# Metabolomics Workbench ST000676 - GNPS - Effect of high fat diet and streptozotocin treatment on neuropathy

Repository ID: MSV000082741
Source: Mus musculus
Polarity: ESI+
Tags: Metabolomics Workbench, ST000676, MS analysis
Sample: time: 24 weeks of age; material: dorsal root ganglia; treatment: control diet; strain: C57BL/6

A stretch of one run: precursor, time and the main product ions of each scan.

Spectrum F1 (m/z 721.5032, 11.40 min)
59.0617 : 585, 184.0789 : 252, 397.2800 : 1702, 451.2044 : 263, 451.2184 : 1105, 580.5519 : 1253, 595.3221 : 272, 601.4990 : 273, 601.5284 : 364, 606.5510 : 9999, 620.7083 : 9403, 636.6683 : 469, 636.6897 : 469, 660.6859 : 286, 704.5148 : 1052, 704.7695 : 690

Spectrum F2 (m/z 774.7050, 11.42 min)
184.0720 : 1230, 259.2358 : 312, 338.2890 : 314, 339.2925 : 1208, 369.3518 : 9999, 413.2645 : 255, 414.2603 : 209, 612.5980 : 212, 620.7154 : 213, 633.5759 : 502, 659.5859 : 937, 659.6077 : 366, 715.4446 : 259, 731.4849 : 593, 774.7095 : 7950

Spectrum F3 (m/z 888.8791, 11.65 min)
184.0763 : 316, 533.5392 : 932, 547.5508 : 218, 559.5690 : 166, 561.5507 : 475, 561.5707 : 354, 589.5942 : 1410, 591.5862 : 170, 591.6182 : 295, 603.5950 : 481, 617.6249 : 5517, 689.6355 : 441, 703.6586 : 2054, 703.6884 : 235, 724.6906 : 151, 801.5168 : 423, 801.5316 : 132, 801.5501 : 423, 814.8849 : 373, 828.7155 : 322, 830.6721 : 121, 830.8898 : 161, 837.5857 : 122, 853.9149 : 164, 871.8426 : 399, 871.8820 : 317, 871.9045 : 1067, 888.8709 : 9999

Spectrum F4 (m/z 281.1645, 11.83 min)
121.0289 : 375, 122.0317 : 283, 123.0337 : 265, 149.0230 : 5580, 150.0264 : 8100, 151.0283 : 9999, 205.0845 : 399, 206.0907 : 759, 207.0912 : 1841, 281.1649 : 2422

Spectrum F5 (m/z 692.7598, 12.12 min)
300.3286 : 362, 301.1417 : 1126, 302.1447 : 704, 328.3575 : 8720, 356.3894 : 520, 370.4030 : 532, 412.4492 : 228, 413.2664 : 2240, 414.2699 : 3459, 454.4988 : 322, 538.5933 : 476, 577.5193 : 2907, 692.7619 : 9999

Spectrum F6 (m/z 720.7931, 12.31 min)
184.0729 : 59, 272.2941 : 1658, 300.3261 : 1161, 310.3485 : 85, 314.3407 : 100, 338.3794 : 94, 340.3941 : 207, 356.3871 : 245, 579.5322 : 287, 605.5490 : 1813, 703.5222 : 76, 718.4737 : 65, 720.7921 : 9999

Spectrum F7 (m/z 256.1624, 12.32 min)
57.0723 : 496, 59.0528 : 934, 77.0372 : 512, 84.0810 : 412, 85.0378 : 605, 85.0447 : 729, 88.1147 : 707, 89.0584 : 849, 102.0909 : 688, 105.0355 : 3625, 113.0332 : 698, 113.9526 : 1284, 127.0878 : 3796, 133.0862 : 1122, 135.9612 : 425, 154.9781 : 3510, 163.0750 : 7572, 169.1131 : 474, 170.0806 : 444, 195.9509 : 749, 197.1264 : 682, 214.0712 : 427, 214.1554 : 2810, 221.1144 : 434, 221.9190 : 435, 238.9517 : 451, 239.0586 : 451, 239.1378 : 9999
